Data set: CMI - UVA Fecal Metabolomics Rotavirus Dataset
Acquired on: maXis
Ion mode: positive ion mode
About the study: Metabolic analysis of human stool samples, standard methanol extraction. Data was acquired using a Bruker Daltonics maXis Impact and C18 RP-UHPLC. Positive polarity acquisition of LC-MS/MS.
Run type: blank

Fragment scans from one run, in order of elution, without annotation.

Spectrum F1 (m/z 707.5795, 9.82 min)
707.5776 100
365.1357 13
366.1403 7
115.0755 5
117.0902 5
175.1333 4
705.4658 4
137.1007 3
302.7075 3
167.0584 3
681.4609 3
95.0473 3
381.2026 3
85.0961 3
356.0775 3
611.9108 3
195.1034 2
233.1674 2
291.2149 2
111.1151 2
121.1023 2
206.1511 2
267.9384 2
335.9488 2
157.1164 2
253.1429 2
296.2532 2
563.3622 2
575.3136 2
345.9710 2
496.2503 2
193.0050 2
508.3305 2
223.0586 2
250.1829 2
307.1480 2

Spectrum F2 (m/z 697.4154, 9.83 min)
697.4127 100
132.1033 35
695.5766 18
309.2799 12
86.0977 9
271.1185 9
95.0855 9
195.0946 6
227.1240 6
136.1199 6
361.2327 5
265.2627 5
299.0503 5
197.0785 4
111.0799 4
524.9180 4
269.0506 4
542.8672 4
267.1179 4
396.3594 4
407.2086 4
119.9574 4
104.8686 4
132.9719 4
211.1476 4
232.0893 4
321.1329 4
359.2211 4
242.0974 4
551.5027 4
251.1636 3
258.1478 3
395.2028 3
197.0046 3
275.1268 3
621.2970 3

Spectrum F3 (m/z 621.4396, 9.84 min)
339.1836 100
357.1935 60
265.2535 54
189.0064 37
341.1735 32
619.5273 27
283.2660 24
199.0032 23
135.1155 23
184.9838 22
185.0105 20
325.3069 19
337.1629 18
340.1906 17
174.9886 17
247.2428 16
192.9996 15
237.1162 14
227.9266 12
140.9929 12
210.9201 12
359.1857 12
170.9932 12
199.0266 11
232.9251 10
416.9697 10
243.9308 10
313.1218 10
185.1608 9
187.0053 9
190.0092 9
228.9077 9
266.2652 9
332.9396 9
246.9215 9
287.9471 9

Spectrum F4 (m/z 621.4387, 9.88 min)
357.1966 100
339.1860 72
325.3141 66
619.5237 64
265.2534 41
340.1857 37
283.2643 31
170.9967 31
189.0078 23
247.2468 22
185.0114 21
255.0671 20
245.9335 19
182.9989 18
203.0263 18
541.0048 18
269.1043 17
157.0143 17
199.0252 16
209.0812 16
342.1844 16
111.1153 16
190.9959 16
341.1791 16
227.9239 14
359.1902 14
140.9824 13
144.9967 12
181.1533 12
158.9753 12
195.0663 12
200.9978 12
619.4315 12
179.0435 12
213.0147 12
247.0945 12

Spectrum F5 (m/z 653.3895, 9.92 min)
653.3867 100
337.1089 38
338.1109 10
339.1832 6
309.2824 5
338.1744 5
650.5699 4
607.3799 4
321.2794 4
565.3461 4
209.1547 3
581.2994 3
651.6840 3
199.0579 3
153.9925 3
271.1194 3
651.5618 3
311.1458 3
190.9060 3
569.7032 3
139.1155 3
191.0288 3
208.9138 3
123.1136 3
126.0299 3
157.1239 3
99.0783 3
121.1030 3
171.0119 3
279.2272 3
369.1849 3
315.1414 3
350.3441 3
190.9977 2
243.1206 2
337.1615 2

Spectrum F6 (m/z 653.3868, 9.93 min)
653.3861 100
337.1066 35
338.1106 13
83.0835 8
81.0322 6
651.6947 5
651.5559 4
651.5944 4
243.0811 4
282.2774 4
339.1846 4
95.0831 4
639.6188 3
336.9357 3
429.2760 3
649.5739 3
157.1603 3
255.1323 3
368.2066 3
337.1805 3
620.6026 3
129.0903 3
123.1178 3
214.1208 3
367.2034 3
225.0574 2
245.2252 2
312.2959 2
126.0295 2
199.0546 2
219.0417 2
408.3799 2
556.0464 2
638.6110 2
117.1445 2
251.1255 2

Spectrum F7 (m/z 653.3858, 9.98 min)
653.3889 100
337.1101 16
227.0877 8
651.5382 7
146.9393 7
651.6965 6
87.0582 5
367.1859 5
123.1125 5
95.0479 5
134.9743 5
165.1110 5
189.1549 5
650.5754 5
338.1187 5
321.2797 4
424.1986 4
193.0814 4
281.0121 4
93.0682 4
328.2099 4
155.0611 4
256.8210 4
515.2165 4
185.1074 4
90.9767 4
95.0836 4
141.0419 4
215.0249 4
155.0286 3
414.1843 3
309.2823 3
97.1033 3
161.9952 3
311.3723 3
264.2709 3

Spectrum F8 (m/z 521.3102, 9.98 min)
521.3066 100
449.9905 8
123.0418 8
188.0389 8
264.2657 8
97.0657 8
81.0710 8
142.0674 7
518.3609 7
82.0721 6
140.0431 6
251.7980 6
300.1219 6
211.0243 6
265.2464 6
211.0985 6
198.0830 6
287.1136 6
333.1385 6
377.2318 6
287.0518 5
227.0401 5
80.9459 5
206.0440 5
170.0520 4
346.7938 4
337.1268 4
261.0092 2

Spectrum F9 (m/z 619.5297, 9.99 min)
619.5325 100
81.0671 13
335.3016 10
121.1037 10
95.0835 10
317.2923 9
302.3033 8
155.1070 8
246.9206 8
319.2884 8
363.3058 8
127.1460 8
249.9314 8
103.0544 7
475.9865 7
251.0318 7
485.9225 7
198.0830 7
255.1311 7
265.9337 7
284.2646 7
206.9208 6
617.4227 6
109.0161 6
113.1370 6
297.1133 6
307.1469 6
397.3857 6
617.5681 6
365.1317 6
413.9778 6
343.2646 6
138.9937 6
179.1466 6
616.5920 6
123.1174 5

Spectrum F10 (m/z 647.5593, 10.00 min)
647.5572 100
337.0984 12
610.4982 11
325.2076 11
184.9874 11
284.8182 9
82.9440 9
181.0313 9
226.9576 9
323.2553 9
176.0733 8
158.9693 8
197.0788 8
408.7576 8
609.4781 7
320.8608 7
455.2995 7
183.0656 6
587.5048 6
645.5397 6
87.0534 6
245.0271 6
520.2466 6
611.4592 6
195.0583 6
236.0350 6
631.5700 6
536.8619 6
185.0817 6
483.1183 6
140.0710 6
175.0275 6
444.2570 6
323.2890 5
359.1464 5
216.1663 5

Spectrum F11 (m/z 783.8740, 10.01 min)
783.8723 100
409.7710 8
158.9656 7
226.9467 7
216.9297 7
609.5023 6
387.2347 6
676.4217 6
184.8922 5
614.5278 5
525.3441 5
217.9591 5
613.5184 5
676.1405 5
185.8876 5
738.4915 5
504.3108 4
781.4114 4
468.3284 4
506.9072 4
516.3531 4
606.6188 4
81.0339 4
389.0170 4
778.9626 4
352.8968 4
368.9026 4
508.2516 4
710.5597 4
227.0921 4
621.4348 4
215.1397 3
720.6303 3

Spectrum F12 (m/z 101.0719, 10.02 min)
101.0716 100
83.0873 5
89.0021 5
98.0093 5
